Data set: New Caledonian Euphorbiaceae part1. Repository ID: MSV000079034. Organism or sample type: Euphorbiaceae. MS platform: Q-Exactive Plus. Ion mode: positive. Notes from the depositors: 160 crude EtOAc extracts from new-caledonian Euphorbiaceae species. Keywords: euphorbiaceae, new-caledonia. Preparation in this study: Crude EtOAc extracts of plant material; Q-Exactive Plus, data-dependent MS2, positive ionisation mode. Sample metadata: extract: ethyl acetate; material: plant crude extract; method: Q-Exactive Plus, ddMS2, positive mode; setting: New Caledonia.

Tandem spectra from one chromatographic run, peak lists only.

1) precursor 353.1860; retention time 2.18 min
135.1043:100 229.1097:54 336.1831:42 353.1866:37 134.0965:22 107.0733:22 122.0966:13 214.0863:11 121.0887:10 335.1755:9 308.1516:8 136.1079:7 167.0941:7 337.1861:7 230.1137:6 197.0833:6 170.0963:5 215.0936:5

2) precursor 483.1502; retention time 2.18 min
181.0495:100 182.0529:20 141.0546:12 155.0703:4 81.0340:3

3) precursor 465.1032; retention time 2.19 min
151.0388:100 181.0493:90 153.0180:41 152.0423:6 182.0527:5 231.0652:5 207.0652:4 203.0701:4 165.0546:4 153.0538:3

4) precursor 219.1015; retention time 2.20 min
189.0909:100 174.0675:51 201.0909:41 219.1015:39 159.0804:29 131.0856:28 190.0943:28 157.0648:20 141.0698:19 175.0731:17 129.0699:15 169.0646:14 186.0675:12 202.0943:11 158.0723:8 160.0837:7 170.0710:7 191.1082:6

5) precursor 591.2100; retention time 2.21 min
573.3620:100 591.2056:45 190.0235:28 574.3656:18 335.0729:16 204.0755:5 307.0786:4 353.0847:4 409.1118:3

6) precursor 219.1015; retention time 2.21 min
189.0908:100 174.0674:45 201.0908:41 219.1013:40 159.0803:27 131.0854:24 157.0647:17 141.0698:17 169.0644:15 129.0699:14 175.0747:13 186.0674:11 190.0941:10 158.0723:7 170.0724:6 191.1066:6 202.0945:5 160.0836:4

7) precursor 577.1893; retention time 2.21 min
234.0860:100 189.0520:90 577.1886:46 235.0933:42 365.0840:21 220.0341:12 501.1348:12 219.0629:10 181.0493:10 190.0552:6 221.0423:5

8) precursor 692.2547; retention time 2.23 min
153.0181:100 151.0752:16 171.0286:12 287.1274:11 137.0596:9 177.0909:8 297.0603:7 127.0390:7 189.0907:6 163.0753:6 255.1009:5 154.0214:5 97.0287:5 109.0286:5 313.1431:4 81.0339:4 285.1113:4 85.0288:3

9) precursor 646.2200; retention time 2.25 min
153.0181:100 154.0213:12 137.0596:11 171.0285:7 127.0390:6 151.0753:5 97.0286:4 109.0286:3 81.0339:3

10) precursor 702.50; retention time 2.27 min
701.4931:100 702.4961:85

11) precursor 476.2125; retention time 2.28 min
85.0288:100 71.0497:74 129.0545:24 57.0341:8 83.0497:5 111.0442:4 75.0445:4 147.0654:4

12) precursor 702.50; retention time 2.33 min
702.4965:100 181.0484:1 65.9737:1 444.7339:1

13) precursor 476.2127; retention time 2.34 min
85.0289:100 71.0497:73 114.0916:41 129.0545:22 137.0596:20 151.0751:12 73.0290:9 57.0341:9 97.0288:7 175.0756:7 189.0908:5 228.1599:5 75.0445:5 83.0495:4

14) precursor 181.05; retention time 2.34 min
181.0494:100 171.0651:21 153.0545:11 65.0392:11 85.0289:9 110.0365:7 148.0475:6 125.0598:6 97.0651:5 67.0548:5 111.0444:4 93.0339:4 82.0418:4 142.0261:4 138.0312:4 162.0628:3 95.0495:3 55.0186:3

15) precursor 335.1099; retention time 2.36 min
105.0338:100 335.1097:85 213.0546:75 294.0579:33 185.0595:12 185.0416:9 157.0649:8 175.0752:7 214.0580:7 273.0761:4 295.0604:4 291.1020:3 181.0507:3

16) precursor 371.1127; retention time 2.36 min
105.0338:100 189.0545:15 123.0442:11 153.0181:11 161.0595:9 114.0915:9 85.0288:8 175.0753:6 185.0596:6 213.0547:6 177.0543:6 159.0439:5 106.0371:5 203.0702:5 353.1017:4 147.0441:4 137.0597:4 149.0595:4

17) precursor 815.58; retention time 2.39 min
815.5800:100 814.5767:99

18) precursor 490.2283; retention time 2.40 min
85.0289:100 71.0497:74 129.0546:28 57.0342:8 165.0912:7 83.0498:6 147.0650:5 75.0446:4 111.0442:3

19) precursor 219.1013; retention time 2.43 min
219.1013:100 175.0752:26 174.0673:5 147.0803:3 189.0908:3 91.0545:2 176.0789:2 117.0699:2 131.0856:2 201.0907:2 160.0512:2 145.0646:2 159.0806:2 145.1008:1 159.1168:1 119.0855:1 115.0543:1 158.0721:1

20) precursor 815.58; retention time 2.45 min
815.5800:100 230.0132:1 664.8907:1 476.2871:1

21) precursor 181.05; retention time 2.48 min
181.0494:100 171.0650:21 65.0392:11 153.0545:11 148.0517:11 85.0288:9 110.0364:7 67.0548:6 125.0598:5 97.0651:5 138.0310:4 142.0260:4 93.0338:4 111.0444:3 82.0417:3 95.0495:3 137.0597:3 138.0675:2

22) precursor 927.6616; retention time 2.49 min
927.6613:100

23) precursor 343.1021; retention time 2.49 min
181.0493:100 81.0339:20 140.0467:10 109.0286:8 85.0288:7 155.0701:7 182.0528:6 69.0340:6 123.0442:3

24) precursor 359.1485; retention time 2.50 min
107.0857:100 81.0339:83 175.1115:66 153.0908:37 121.0648:35 95.0494:24 63.9768:20 157.1013:17 109.0652:16 93.0702:15 201.1274:14 249.1297:11 147.0804:11 143.0855:10 135.0806:10 187.1108:10 121.0284:9 225.1273:8

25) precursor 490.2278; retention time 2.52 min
85.0288:100 71.0497:80 181.0493:42 129.0546:27 137.0597:13 114.0918:12 165.0908:11 63.9416:7 57.0342:7 83.0497:7 63.9454:7 275.0916:5 147.0651:5 189.0916:4 75.0445:4 247.0964:4 111.0441:4 72.0530:3

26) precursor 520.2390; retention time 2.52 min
85.0288:100 71.0497:81 167.0702:36 195.1015:31 129.0546:31 163.0752:28 187.0753:11 57.0341:10 114.0915:9 221.1170:7 207.1019:7 83.0496:6 147.0651:5 107.0493:4 75.0446:4 86.0322:4 135.0805:4 159.0801:3

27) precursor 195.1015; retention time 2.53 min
107.0494:100 163.0753:51 135.0804:34 167.0701:8 105.0701:8 195.1016:6 108.0527:5 180.0778:5 164.0787:4 115.0544:4 79.0547:4 145.0755:4 103.0545:3

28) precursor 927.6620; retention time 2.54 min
927.6618:100

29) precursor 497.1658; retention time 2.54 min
151.0389:100 169.0495:17 114.0916:15 185.0806:6 152.0424:6 184.0726:5 125.0597:5 109.0288:4 81.0341:4 153.0548:3

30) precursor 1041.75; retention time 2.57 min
1041.7485:100 1040.7462:80

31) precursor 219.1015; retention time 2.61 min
189.0909:100 219.1012:46 174.0674:46 201.0908:39 159.0803:32 131.0855:28 157.0647:20 141.0697:17 169.0644:14 175.0748:13 129.0699:13 186.0675:12 190.0941:10 201.0545:9 158.0725:7 191.1064:6 173.0594:6 170.0719:5

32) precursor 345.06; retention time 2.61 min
313.0337:100 330.0364:98 345.0599:78 314.0387:23 331.0396:13 315.0129:12 285.0388:10 114.0914:5 153.0181:5 329.0290:5 312.0262:3

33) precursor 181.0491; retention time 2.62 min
181.0494:100 171.0651:22 65.0392:12 153.0546:9 85.0288:9 110.0364:7 67.0548:6 125.0598:6 97.0652:5 142.0260:5 111.0446:4 82.0418:4 138.0310:4 93.0339:4 148.0517:4 121.1012:3 95.0495:3 69.0341:2

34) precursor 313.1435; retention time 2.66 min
151.0753:100 189.0909:57 137.0596:46 151.0390:22 119.0493:16 253.1221:13 157.0647:12 91.0546:10 221.0959:9 129.0699:8 174.0675:8 249.0907:8 152.0786:7 95.0495:6 175.0750:6 190.0941:5 281.1169:4 114.0915:3

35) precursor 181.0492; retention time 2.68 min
181.0494:100 171.0650:24 65.0392:12 85.0288:10 153.0545:10 110.0364:7 125.0598:6 67.0548:5 97.0651:5 93.0338:4 138.0311:4 111.0444:4 142.0260:4 148.0518:4 82.0418:3 69.0340:2 95.0495:2 172.0684:2

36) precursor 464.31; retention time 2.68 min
464.3097:100 151.0390:54 153.0182:18 64.0973:2

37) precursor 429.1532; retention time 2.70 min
429.1532:100 114.0919:31 301.1050:7 181.0499:5 209.1657:3 228.1599:3 163.0398:2 96.0815:1 115.0952:1 139.0396:1 69.0706:1 369.1307:1 91.0580:1 151.0402:1

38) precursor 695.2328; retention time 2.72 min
695.2324:100 383.1481:35 459.1302:14 335.0732:12 665.2211:8 352.1311:6 364.1296:6 367.1160:5 147.0428:5 114.0918:3 384.1526:3 181.0502:3 151.0392:3 353.1362:3 382.1412:3 190.0244:2 159.0420:2 293.0647:2

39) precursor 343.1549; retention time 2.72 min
181.0498:100 161.0599:39 297.1131:32 175.0756:29 265.0865:25 311.1281:25 137.0599:21 293.1171:21 299.1274:16 327.1234:15 265.1223:14 81.0342:13 163.0759:12 233.0966:11 284.1048:10 261.0912:10 267.1016:9 140.0471:9

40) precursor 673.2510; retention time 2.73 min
181.0495:100 151.0390:44 177.0910:23 327.1225:16 137.0597:13 163.0754:9 330.1456:8 342.1469:7 153.0182:5 182.0533:5 169.0499:5 85.0290:5 219.1019:5 155.0701:4 114.0917:4 328.1259:4 151.0758:3 81.0342:3

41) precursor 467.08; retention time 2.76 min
153.0179:100 151.0388:19 114.0913:14 154.0214:10 152.0422:9 191.0336:8 123.0441:3

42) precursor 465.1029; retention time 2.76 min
151.0388:100 153.0180:55 114.0913:11 152.0422:7 154.0210:3

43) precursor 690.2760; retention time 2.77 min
151.0387:100 181.0491:15 64.0872:15 177.0909:14 114.0913:14 169.0491:11 151.0752:10 137.0595:8 152.0422:6 295.0814:5 287.1270:5 125.0595:4

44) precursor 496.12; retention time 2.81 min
181.0492:100 153.0180:69 182.0527:14 154.0213:6 171.0285:4 127.0389:3

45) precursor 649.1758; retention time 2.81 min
151.0389:100 153.0181:23 181.0494:16 185.0807:5 171.0287:5 152.0421:5 154.0624:5 169.0494:5 127.0391:4 153.0542:4 197.0805:3 275.0910:3

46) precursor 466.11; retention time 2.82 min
151.0389:100 153.0181:64 152.0422:17 154.0214:5 127.0390:3

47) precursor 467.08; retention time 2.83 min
153.0181:100 151.0389:30 152.0422:16 154.0214:11 127.0390:4

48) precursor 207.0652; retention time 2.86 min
119.0492:100 147.0439:89 175.0388:84 91.0546:34 207.0649:30 192.0413:17 179.0700:10 157.0394:10 176.0421:8 148.0472:7 120.0525:7 164.0464:4 105.0337:3

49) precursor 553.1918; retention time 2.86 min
207.0649:100 175.0388:65 185.0807:14 169.0493:11 147.0438:10 184.0729:10 114.0916:10 64.0339:9 208.0679:8 153.0545:6 176.0421:6 64.0301:6 119.0491:6 181.0495:6 224.9478:4

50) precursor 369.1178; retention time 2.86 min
207.0650:100 175.0388:95 81.0339:32 147.0438:22 109.0286:14 119.0493:14 85.0288:9 69.0341:9 208.0686:9 176.0423:7 114.0911:6 99.0442:5 91.0545:3

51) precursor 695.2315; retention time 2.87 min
695.2305:100 353.0840:46 114.0917:7 153.0186:6 365.1370:6 137.0599:5 151.0392:5 181.0495:3 161.0599:3 311.1287:2 354.0891:2 383.1462:2 335.0747:2 339.1215:2 353.1282:2 367.1167:2 205.0473:2 209.1652:1

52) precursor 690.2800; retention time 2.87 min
177.0908:100 151.0388:43 163.0752:41 137.0596:17 131.0490:8 178.0941:6 169.0492:5 151.0744:4 195.1014:4 114.0913:3 175.0757:3 152.0420:3

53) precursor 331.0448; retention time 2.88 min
299.0184:100 331.0446:57 316.0210:55 300.0224:15 271.0234:15 317.0245:5 315.0132:5

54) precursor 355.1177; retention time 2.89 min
233.0804:100 227.1064:49 187.0750:39 71.0133:36 159.0803:33 199.1116:32 261.0755:22 133.0648:20 209.0960:19 55.0186:19 225.0907:16 197.0962:15 129.0181:15 131.0856:13 181.1008:13 81.0339:13 124.1119:12 355.1161:12

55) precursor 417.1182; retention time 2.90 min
161.0595:100 192.0779:61 132.0570:59 160.0518:41 367.0811:34 207.0286:33 131.0491:23 133.0653:16 175.0752:15 180.0779:13 177.0546:10 161.0234:10 162.0631:9 105.0701:9 191.0700:9 167.0699:8 193.0817:7 368.0851:6

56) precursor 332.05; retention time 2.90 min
299.0183:100 316.0210:51 300.0219:39 332.0478:22 317.0242:18 271.0233:17 272.0267:5 301.0251:4

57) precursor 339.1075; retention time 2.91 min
177.0545:100 145.0283:42 81.0340:24 178.0578:8 109.0285:8 85.0290:7 63.9008:7 114.0916:6 69.0341:5 321.0958:3

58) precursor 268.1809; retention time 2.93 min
74.0970:100 195.0916:45 268.1807:15 175.1229:12 196.0954:5 75.1003:3

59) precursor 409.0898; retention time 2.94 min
229.0107:100 114.0918:40 409.0902:25 230.0141:7 153.0186:5 137.1320:5 95.0858:5 402.1658:4 109.1014:4 96.0805:4 209.1664:4 153.0553:3 150.9934:3 81.0701:3

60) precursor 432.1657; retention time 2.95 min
162.0674:100 337.0708:84 131.0492:31 207.0286:23 161.0598:21 114.0916:19 338.0743:15 209.0439:14 208.0736:11 181.0497:10 145.0650:10 137.0596:9 163.0741:9 150.0674:9 207.0646:9 180.0782:8 130.0413:6 149.0599:6

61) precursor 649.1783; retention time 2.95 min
151.0390:100 153.0182:20 191.0338:11 184.0730:7 169.0495:7 152.0424:6 181.0496:5 185.0801:4 114.0917:4

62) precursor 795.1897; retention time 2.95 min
151.0390:100 409.0894:47 229.0107:46 153.0181:30 410.0927:5 152.0426:4 137.0597:4 181.0497:3 230.0142:3

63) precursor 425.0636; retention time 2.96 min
114.0915:100 151.0389:45 181.0493:30 153.0174:21 69.0707:11 332.0457:9 230.0542:8 137.0601:8 50.0400:6 278.2374:6 83.0500:6 123.0436:6 231.1422:5

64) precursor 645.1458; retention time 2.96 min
181.0494:100 151.0389:42 153.0181:17 182.0528:6

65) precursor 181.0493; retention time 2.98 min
181.0494:100 171.0650:22 65.0392:12 153.0544:10 85.0288:9 110.0364:7 125.0599:6 67.0548:5 97.0651:5 111.0445:5 142.0259:5 138.0308:4 82.0417:4 93.0338:3 148.0521:3 95.0495:3 137.0593:2 79.0546:2

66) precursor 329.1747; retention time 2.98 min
121.1013:100 69.0341:97 265.1584:86 163.1115:78 145.1011:70 177.1272:69 167.0338:62 93.0702:57 121.0647:46 109.0650:44 149.0595:42 135.0803:40 123.0076:40 199.1115:39 311.1631:38 107.0858:37 159.1164:37 157.1013:33

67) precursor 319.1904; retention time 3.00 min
135.0803:100 121.1012:15 189.1272:12 163.1116:10 207.1011:10 109.0648:9 69.0340:9 95.0494:8 123.0441:8 145.1009:7 93.0702:6 133.1010:6 161.0957:6 69.0705:6 136.0835:6 159.1167:6 123.0806:5 137.0959:5

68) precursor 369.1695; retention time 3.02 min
151.0753:100 201.0909:73 231.1013:50 203.1064:43 324.1355:41 188.0830:37 320.1403:32 298.1198:30 351.1582:28 305.1170:28 308.1404:25 321.1111:17 293.1159:16 136.0517:14 289.1218:14 189.0904:13 309.1112:12 339.1585:12

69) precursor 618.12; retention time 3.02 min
153.0181:100 151.0389:44 154.0213:11 152.0422:5 109.0287:4

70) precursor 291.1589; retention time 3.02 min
177.1271:100 205.1220:96 121.0648:94 69.0340:79 177.0910:65 161.0959:63 263.1635:51 165.0909:41 85.0652:40 135.0803:35 245.1529:33 145.1008:33 231.1380:33 159.1169:32 127.0753:32 185.1321:30 203.1426:29 119.0854:29

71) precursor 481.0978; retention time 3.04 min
167.0337:100 153.0181:66 151.0389:35 114.0915:8 168.0372:6 151.0749:5 154.0216:3

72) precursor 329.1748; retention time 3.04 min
265.1584:100 69.0340:65 185.1324:50 167.0336:39 199.1116:37 135.0804:32 283.1673:31 311.1634:29 121.1013:25 269.1537:23 123.0080:23 241.1215:22 195.1162:22 183.1165:21 225.1636:21 93.0701:20 69.0704:18 213.0904:18

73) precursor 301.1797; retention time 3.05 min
199.1479:100 241.1584:79 157.1010:37 199.1115:34 69.0340:28 213.1635:27 255.1740:24 265.1583:23 283.1689:22 183.1165:22 237.1636:21 171.1167:20 223.1476:16 195.1168:16 85.0652:14 200.1511:11 181.1009:11 301.1793:11

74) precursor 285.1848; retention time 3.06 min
185.1323:100 225.1634:54 183.1166:21 143.0853:19 170.1091:14 157.1009:14 169.1010:13 69.0340:12 85.0652:11 186.1359:10 285.1845:10 253.0859:8 197.1320:8 226.1659:7 71.0496:7 187.1118:6 225.1303:6 171.1164:6
